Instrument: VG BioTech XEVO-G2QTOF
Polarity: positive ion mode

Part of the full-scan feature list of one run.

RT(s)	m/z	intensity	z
752	365.175	2.9e2	-
752	235.181	2.4e2	-
752	187.126	2.4e2	-
752	191.961	1.6e2	-
754	363.158	2.2e2	-
754	231.098	3.0e2	-
754	350.182	1.4e2	-
754	255.153	1.2e2	-
754	198.154	1.1e2	-
755	365.168	2.4e2	-
755	275.121	1.9e2	-
755	142.100	1.4e2	-
755	236.143	2.9e2	-
755	143.126	1.8e2	-
755	391.042	1.5e2	-
755	558.085	1.5e2	-
755	182.192	1.4e2	-
756	225.172	1.9e2	-
756	129.068	1.4e2	-
756	233.080	2.3e2	-
756	189.966	1.4e2	-
757	112.086	2.8e2	-
757	103.956	2.2e2	-
757	111.094	1.2e2	-
757	184.130	1.2e2	-
757	365.113	1.2e2	-
757	367.189	4.1e2	-
757	351.197	2.4e2	-
757	235.178	2.0e2	-
757	277.105	1.8e2	-
757	565.157	1.2e2	-
757	409.158	1.2e2	-
757	525.230	1.8e2	-
757	70.064	1.6e2	-
757	235.187	1.4e2	-
757	337.218	1.2e2	-
758	429.000	3.7e2	-
758	353.205	1.7e2	-
758	103.131	1.4e2	-
758	171.145	3.0e2	-
758	184.984	1.4e2	-
758	429.239	1.2e2	-
759	170.094	2.1e2	-
759	565.140	1.9e2	-
760	525.221	2.6e2	-
760	111.018	3.0e2	-
760	351.192	2.9e2	-
760	557.098	1.2e2	-
760	431.022	1.2e2	-
760	236.960	3.2e2	-
760	187.122	1.9e2	-
760	254.160	1.9e2	-
761	254.147	1.7e2	-
761	347.179	1.2e2	-
761	142.095	1.2e2	-
763	351.186	3.2e2	-
763	365.177	2.8e2	-
763	233.077	1.8e2	-
763	236.148	1.8e2	-
763	88.075	1.6e2	-
763	207.162	1.2e2	-
764	363.159	2.5e2	-
764	251.186	1.4e2	-
764	425.150	1.2e2	-
764	153.141	1.8e2	-
764	349.165	1.5e2	-
764	367.174	1.5e2	-
764	236.965	3.4e2	-
764	100.076	1.8e2	-
764	136.020	1.7e2	-
764	279.093	1.5e2	-
765	289.147	3.5e2	-
765	202.180	2.3e2	-
766	121.065	1.7e2	-
768	127.039	3.4e2	-
768	92.504	3.2e2	-
768	125.969	3.0e2	-
768	153.958	3.0e2	-
768	99.512	2.7e2	-
768	134.044	1.9e2	-
768	92.004	1.7e2	-
769	117.958	2.3e2	-
769	113.516	2.0e2	-
771	200.970	2.1e2	-
771	109.522	3.1e2	-
771	186.961	1.9e2	-
772	158.001	3.5e2	-
772	166.953	2.4e2	-
772	181.982	1.8e2	-
772	130.008	1.5e2	-
773	140.952	3.4e2	-
773	149.990	2.4e2	-
773	113.966	1.7e2	-
773	124.955	1.5e2	-
773	202.950	1.4e2	-
773	108.959	1.4e2	-
773	330.897	1.8e2	-
773	141.953	3.0e2	-
773	146.978	1.3e2	-
774	170.958	1.3e2	-
774	149.987	4.0e2	-
774	153.961	1.8e2	-
774	284.909	3.8e2	-
774	356.841	2.5e2	-
774	144.985	1.7e2	-
775	353.836	1.7e2	-
775	139.468	1.4e2	-
775	242.887	1.3e2	-
775	111.520	2.7e2	-
775	202.950	2.2e2	-
775	243.881	1.9e2	-
775	127.972	1.2e2	-
775	137.966	1.2e2	-
775	272.879	1.1e2	-
775	160.982	2.9e2	-
775	113.018	2.5e2	-
775	161.979	1.4e2	-
775	285.911	1.3e2	-
775	171.148	1.3e2	-
775	257.915	1.3e2	-
775	140.465	1.1e2	-
775	249.912	2.4e2	-
775	253.906	2.3e2	-
775	147.931	1.6e2	-
775	149.930	1.3e2	-
775	151.981	1.3e2	-
776	239.885	2.1e2	-
776	125.964	1.9e2	-
776	213.893	1.9e2	-
776	313.818	1.8e2	-
776	413.732	1.5e2	-
776	131.531	1.4e2	-
776	142.988	1.3e2	-
776	166.982	1.2e2	-
776	144.982	3.5e2	-
776	341.810	2.4e2	-
776	199.992	1.4e2	-
777	166.987	1.8e2	-
777	186.988	1.2e2	-
777	146.981	1.9e2	-
777	213.888	1.6e2	-
777	313.907	1.2e2	-
777	102.011	1.1e2	-
777	181.977	2.5e2	-
777	131.534	1.9e2	-
777	242.887	1.9e2	-
777	230.946	1.3e2	-
778	90.007	1.9e2	-
778	102.034	1.2e2	-
778	159.959	2.3e2	-
778	153.010	1.5e2	-
778	108.023	1.3e2	-
780	111.520	3.7e2	-
780	143.963	2.1e2	-
781	109.021	2.2e2	-
781	111.523	2.0e2	-
781	174.958	1.8e2	-
781	180.986	1.4e2	-
781	99.011	1.3e2	-
782	172.956	2.4e2	-
782	178.992	2.0e2	-
782	155.991	1.4e2	-
782	219.922	1.3e2	-
782	126.959	1.2e2	-
782	138.480	1.5e2	-
783	223.989	2.2e2	-
784	234.953	2.0e2	-
784	137.962	1.4e2	-
784	147.932	1.9e2	-
784	219.929	1.4e2	-
784	128.974	1.3e2	-
785	158.002	1.4e2	-
786	111.984	2.0e2	-
786	125.965	1.8e2	-
786	127.967	1.6e2	-
786	183.982	1.4e2	-
786	140.995	2.8e2	-
786	143.959	2.8e2	-
786	145.930	2.2e2	-
786	282.907	1.2e2	-
786	172.952	1.2e2	-
788	139.964	4.1e2	-
788	186.982	2.4e2	-
788	172.957	1.9e2	-
789	143.955	2.1e2	-
789	185.967	1.4e2	-
789	147.971	2.1e2	-
789	178.989	1.7e2	-
789	187.954	1.6e2	-
789	145.952	1.4e2	-
790	112.955	1.6e2	-
790	143.962	2.0e2	-
791	112.015	3.7e2	-
791	154.964	3.4e2	-
791	156.962	2.9e2	1
791	258.889	2.4e2	-
791	114.969	2.2e2	-
791	223.986	1.6e2	-
791	155.970	1.2e2	-
791	159.954	1.2e2	-
792	97.965	3.5e2	-
792	96.961	3.5e2	-
792	242.427	1.3e2	-
792	137.984	1.1e2	-
793	241.882	1.2e2	-
793	169.979	3.9e2	-
794	182.960	3.5e2	-
794	202.949	2.8e2	-
794	193.932	1.6e2	-
796	141.981	1.4e2	-
797	142.955	1.4e2	-
797	139.990	1.2e2	-
797	140.960	1.2e2	-
797	304.889	1.2e2	-
798	128.971	1.8e2	-
798	195.996	1.5e2	-
798	158.001	1.6e2	-
799	145.956	2.3e2	-
799	135.944	2.0e2	-
799	147.930	1.7e2	-
799	275.893	1.3e2	-
799	186.977	1.2e2	-
799	193.932	1.4e2	-
799	146.934	1.3e2	-
801	182.963	2.7e2	-
801	258.885	2.1e2	-
802	186.982	2.1e2	-
802	142.962	4.1e2	-
802	156.965	3.9e2	-
802	147.933	1.5e2	-
804	169.972	2.7e2	-
804	172.992	1.4e2	-
806	241.888	1.3e2	-
806	183.958	1.3e2	-
806	161.973	1.3e2	-
806	131.968	1.2e2	-
806	193.927	1.1e2	-
807	182.959	2.3e2	-
807	169.976	2.0e2	-
807	89.502	1.8e2	-
807	140.998	1.6e2	-
807	149.928	1.4e2	-
808	275.890	1.2e2	-
808	195.993	1.2e2	-
808	146.938	2.4e2	-
808	145.930	3.0e2	-
808	199.988	2.1e2	-
808	276.898	1.4e2	-
809	89.939	1.5e2	-
809	163.935	2.2e2	-
809	131.928	1.1e2	-
810	169.979	2.3e2	-
811	163.940	3.6e2	-
811	156.970	2.3e2	-
813	182.966	1.8e2	-
813	258.890	2.3e2	-
813	199.984	1.3e2	-
813	263.867	2.3e2	-
813	131.968	1.8e2	-
814	117.933	2.7e2	-
814	131.928	1.2e2	-
815	154.967	2.6e2	-
815	110.020	1.4e2	-
815	145.934	2.6e2	-
816	164.947	2.0e2	-
816	172.978	1.3e2	-
816	140.965	1.1e2	-
816	258.879	1.6e2	-
816	169.978	1.1e2	-
817	184.963	1.1e2	-
817	154.966	2.6e2	-
818	258.887	2.1e2	-
818	186.981	2.4e2	-
818	145.954	1.8e2	-
819	136.952	2.4e2	-
819	182.960	2.1e2	-
819	146.937	2.9e2	-
819	148.977	1.3e2	-
819	275.889	1.3e2	-
820	107.950	3.2e2	-
820	303.883	1.3e2	-
822	161.969	2.0e2	-
822	276.899	1.7e2	-
822	182.963	2.4e2	-
822	136.955	1.8e2	-
823	140.998	1.5e2	-
823	97.968	3.9e2	-
823	186.980	1.8e2	-
823	156.967	1.7e2	-
823	100.932	1.6e2	-
824	112.952	1.2e2	-
824	154.968	1.7e2	-
824	146.930	1.1e2	-
825	184.982	3.3e2	-
825	246.861	1.4e2	-
825	186.985	1.4e2	-
826	161.972	1.7e2	-
826	153.128	1.1e2	-
826	131.927	1.5e2	-
826	275.891	1.1e2	-
826	145.929	3.0e2	-
826	156.965	1.7e2	-
827	146.935	3.6e2	-
827	154.964	1.9e2	-
827	114.969	1.5e2	-
827	149.932	1.4e2	-
827	145.958	1.1e2	-
828	164.947	2.1e2	-
828	89.942	1.4e2	-
828	131.975	1.4e2	-
828	148.976	1.2e2	-
828	182.959	2.3e2	-
828	161.966	1.5e2	-
828	100.935	1.5e2	-
828	172.981	1.2e2	-
828	116.947	1.1e2	-
829	117.938	1.3e2	-
831	145.933	1.6e2	-
832	107.954	1.2e2	-
832	184.985	1.9e2	-
832	258.883	1.8e2	-
832	241.884	1.5e2	-
832	246.860	1.4e2	-
832	161.967	1.1e2	-
833	164.951	2.0e2	-
833	154.968	1.7e2	-
835	187.961	1.7e2	-
836	154.991	1.5e2	-
836	145.928	2.5e2	-
836	172.974	1.2e2	-
836	154.967	1.9e2	-
836	164.949	1.7e2	-
836	258.885	1.6e2	-
836	246.862	1.2e2	-
836	107.947	1.1e2	-
837	183.989	1.1e2	-
837	140.996	1.2e2	-
837	136.952	3.6e2	-
840	182.963	2.1e2	-
840	186.979	1.3e2	-
840	116.945	1.5e2	-
841	128.954	2.4e2	-
841	145.930	1.9e2	-
841	161.968	1.8e2	-
842	143.961	3.7e2	-
842	146.937	4.0e2	-
842	143.957	3.7e2	-
842	156.969	1.2e2	-
843	187.964	1.3e2	-
843	117.934	2.7e2	-
843	142.964	2.6e2	-
843	136.949	2.1e2	-
844	164.950	2.4e2	-
844	145.929	2.7e2	-
844	100.928	1.4e2	-
845	100.931	1.9e2	-
845	156.964	1.4e2	-
846	263.869	1.7e2	-
846	145.951	1.2e2	-
846	139.964	3.4e2	1
846	156.967	1.4e2	-
846	149.933	1.2e2	-
847	182.960	2.1e2	-
847	187.956	1.4e2	-
847	154.970	1.2e2	-
850	186.981	2.5e2	-
850	187.963	1.6e2	-
851	171.992	1.2e2	-
851	142.965	2.6e2	-
851	147.930	1.3e2	-
851	169.978	1.1e2	-
851	161.969	1.7e2	-
851	183.984	1.1e2	-
852	235.873	1.1e2	-
852	136.952	3.0e2	-
853	142.960	4.1e2	-
853	139.961	3.1e2	-
853	171.994	1.4e2	-
853	154.964	1.1e2	-
854	147.931	1.2e2	-
854	149.930	1.2e2	-
854	275.887	1.4e2	-
854	187.960	1.4e2	-
855	258.888	1.5e2	-
855	156.965	2.6e2	-
855	184.984	2.7e2	-
856	154.967	1.9e2	1
856	136.952	1.8e2	-
858	184.965	1.5e2	-
858	96.960	1.9e2	-
858	171.986	1.6e2	-
859	187.965	1.2e2	-
859	128.971	1.1e2	-
859	117.935	3.2e2	-
859	184.987	2.7e2	-
859	223.071	1.2e2	-
859	169.974	1.1e2	-
860	145.953	1.4e2	-
861	186.983	1.1e2	-
861	142.963	2.5e2	-
